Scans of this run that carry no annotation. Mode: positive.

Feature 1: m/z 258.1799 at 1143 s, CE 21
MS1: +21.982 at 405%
    (258.179, 100)
    (196.005, 7)
    (115.884, 3)

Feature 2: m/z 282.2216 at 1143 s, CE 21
    (282.222, 100)
    (266.939, 4)
    (246.020, 4)
    (216.198, 4)
    (199.180, 4)
    (116.989, 4)
    (113.142, 5)
    (87.952, 4)
    (84.049, 4)
    (68.036, 4)

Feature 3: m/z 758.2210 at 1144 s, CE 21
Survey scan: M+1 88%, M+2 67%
    (758.222, 100)
    (573.819, 3)
    (503.107, 12)
    (429.088, 14)
    (415.035, 18)
    (359.029, 13)
    (355.070, 15)
    (344.977, 4)
    (341.018, 9)
    (326.401, 3)
    (299.061, 27)
    (281.051, 15)
    (239.096, 9)
    (225.044, 4)
    (221.084, 12)
    (202.241, 3)
    (163.089, 3)
    (149.045, 9)

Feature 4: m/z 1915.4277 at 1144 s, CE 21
    (1741.967, 93)
    (1130.799, 97)
    (687.477, 98)
    (647.519, 100)
    (381.817, 84)
    (287.566, 90)
    (233.446, 83)

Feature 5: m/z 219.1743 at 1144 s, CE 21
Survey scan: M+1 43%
    (219.174, 100)
    (211.033, 2)
    (96.916, 2)

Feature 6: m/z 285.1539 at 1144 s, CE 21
    (285.154, 100)
    (278.171, 10)
    (264.058, 10)
    (243.107, 82)
    (241.092, 28)
    (220.972, 9)
    (201.060, 49)
    (183.907, 10)
    (159.013, 54)
    (119.836, 9)
    (116.966, 29)
    (76.893, 9)
    (58.068, 10)

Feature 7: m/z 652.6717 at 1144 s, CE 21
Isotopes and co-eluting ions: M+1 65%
    (652.671, 28)
    (331.666, 6)
    (283.320, 6)
    (278.315, 7)
    (156.849, 6)
    (136.970, 7)
    (104.004, 7)
    (88.112, 100)
    (83.954, 6)

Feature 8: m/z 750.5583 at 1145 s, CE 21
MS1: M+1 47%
    (750.558, 53)
    (663.455, 1)
    (607.392, 1)
    (88.112, 100)

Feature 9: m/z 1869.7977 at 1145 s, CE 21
    (1781.723, 100)
    (1171.252, 91)
    (1153.838, 94)
    (777.372, 83)
    (664.703, 91)
    (454.047, 75)
    (221.276, 88)
    (212.912, 81)
    (205.686, 80)
    (203.173, 90)
    (159.207, 72)

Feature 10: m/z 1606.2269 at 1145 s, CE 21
    (1435.773, 82)
    (1303.727, 82)
    (663.996, 100)
    (549.530, 80)
    (468.023, 89)
    (467.982, 88)
    (213.139, 91)
    (200.660, 76)
    (177.252, 77)
    (159.631, 86)

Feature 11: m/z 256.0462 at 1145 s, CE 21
    (256.046, 100)
    (194.009, 67)
    (125.107, 12)

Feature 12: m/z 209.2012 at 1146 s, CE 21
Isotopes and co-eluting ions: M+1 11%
    (209.201, 100)
    (167.034, 1)
    (149.023, 4)

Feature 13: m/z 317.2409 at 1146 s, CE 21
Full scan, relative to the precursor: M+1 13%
    (298.964, 8)
    (293.887, 7)
    (208.775, 8)
    (139.146, 9)
    (102.997, 8)
    (102.128, 100)

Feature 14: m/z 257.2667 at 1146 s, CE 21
    (257.267, 100)
    (196.005, 2)
    (195.013, 2)
    (194.010, 1)
    (181.095, 1)
    (146.955, 1)
    (135.078, 1)
    (130.982, 1)
    (101.980, 1)

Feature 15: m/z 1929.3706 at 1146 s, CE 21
    (1412.284, 92)
    (1398.560, 97)
    (1182.251, 82)
    (824.284, 98)
    (721.650, 93)
    (656.770, 100)
    (314.515, 98)
    (251.474, 84)
    (188.139, 91)
    (180.283, 84)
    (168.539, 82)

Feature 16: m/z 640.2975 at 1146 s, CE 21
    (538.540, 24)
    (522.382, 19)
    (506.695, 20)
    (442.386, 19)
    (329.325, 17)
    (316.860, 17)
    (215.264, 17)
    (144.895, 19)
    (111.137, 18)
    (103.131, 40)
    (102.128, 100)
    (74.041, 20)

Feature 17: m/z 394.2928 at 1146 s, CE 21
    (297.883, 37)
    (209.117, 100)
    (151.028, 52)
    (150.027, 52)
    (149.023, 62)
    (122.138, 32)
    (107.055, 35)
    (104.098, 36)

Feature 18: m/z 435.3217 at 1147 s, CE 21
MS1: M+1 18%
    (435.326, 100)
    (405.875, 30)
    (382.731, 28)
    (279.230, 28)
    (93.966, 31)
    (80.006, 25)
    (75.899, 25)

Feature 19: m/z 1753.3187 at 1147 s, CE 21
    (1728.089, 84)
    (1726.831, 89)
    (1709.290, 77)
    (1628.919, 79)
    (1538.683, 78)
    (1466.810, 81)
    (1437.002, 100)
    (1393.680, 85)
    (1204.480, 86)
    (733.388, 84)
    (454.797, 71)
    (235.645, 80)
    (166.201, 79)
    (157.342, 91)

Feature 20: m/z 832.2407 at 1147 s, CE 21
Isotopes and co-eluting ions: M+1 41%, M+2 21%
    (832.238, 100)
    (763.241, 7)
    (688.605, 7)
    (533.420, 7)
    (503.105, 9)
    (415.037, 8)
    (399.970, 6)
    (355.071, 46)
    (325.885, 6)
    (299.062, 16)
    (281.052, 7)
    (233.011, 6)
    (221.085, 12)
    (170.190, 7)
    (158.964, 7)
    (133.917, 7)

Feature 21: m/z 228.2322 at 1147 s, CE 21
    (228.232, 100)
    (168.175, 16)

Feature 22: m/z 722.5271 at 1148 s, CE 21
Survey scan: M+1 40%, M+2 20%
    (722.526, 100)
    (678.710, 3)
    (664.456, 5)
    (663.454, 33)
    (607.390, 27)
    (551.329, 23)
    (497.696, 3)
    (495.870, 3)
    (495.265, 8)
    (383.694, 3)
    (221.028, 2)
    (158.964, 3)
    (101.948, 3)

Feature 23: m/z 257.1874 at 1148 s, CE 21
    (257.187, 100)
    (196.005, 1)
    (195.013, 2)
    (182.854, 1)
    (70.020, 1)
    (54.965, 1)

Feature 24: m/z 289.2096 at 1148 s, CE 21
    (266.111, 9)
    (172.733, 10)
    (158.560, 8)
    (147.621, 9)
    (138.778, 8)
    (106.840, 9)
    (88.112, 100)
    (75.859, 8)

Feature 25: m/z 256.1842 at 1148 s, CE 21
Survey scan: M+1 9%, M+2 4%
    (256.184, 100)
    (194.009, 4)
    (174.106, 1)
    (157.079, 1)
    (125.107, 1)

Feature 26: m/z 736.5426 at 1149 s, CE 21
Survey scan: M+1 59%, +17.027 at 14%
    (736.542, 100)
    (663.452, 16)
    (612.656, 3)
    (607.390, 13)
    (551.328, 9)
    (495.263, 4)
    (199.087, 3)

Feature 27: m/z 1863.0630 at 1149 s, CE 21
    (1432.056, 86)
    (1051.469, 87)
    (1043.572, 87)
    (706.868, 77)
    (666.417, 83)
    (623.799, 100)
    (321.432, 88)
    (277.685, 74)
    (188.821, 87)
    (168.437, 84)
    (167.679, 82)

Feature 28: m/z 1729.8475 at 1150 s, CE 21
    (1696.200, 100)
    (1674.321, 77)
    (819.190, 74)
    (475.479, 66)
    (370.084, 68)
    (314.848, 67)
    (288.262, 65)
    (257.507, 68)
    (154.811, 66)

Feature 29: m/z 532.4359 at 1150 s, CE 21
    (518.448, 24)
    (515.483, 23)
    (506.569, 30)
    (368.249, 23)
    (281.983, 24)
    (142.123, 100)
    (90.059, 24)
    (66.065, 25)

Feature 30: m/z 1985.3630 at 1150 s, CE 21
    (1755.570, 86)
    (679.985, 86)
    (461.659, 100)
    (449.465, 81)
    (401.699, 81)
    (317.469, 83)
    (266.898, 76)
    (217.583, 75)
    (159.521, 81)

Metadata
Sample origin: Homo sapiens; human cytomegalovirus
MS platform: Thermo Orbitrap Exploris 240
Treatment: HCMV infection with vehicle (water)
Material: cultured primary fibroblast cells
Method: positive mode, reversed phase C18
Time: 72 hours post infection
Strain: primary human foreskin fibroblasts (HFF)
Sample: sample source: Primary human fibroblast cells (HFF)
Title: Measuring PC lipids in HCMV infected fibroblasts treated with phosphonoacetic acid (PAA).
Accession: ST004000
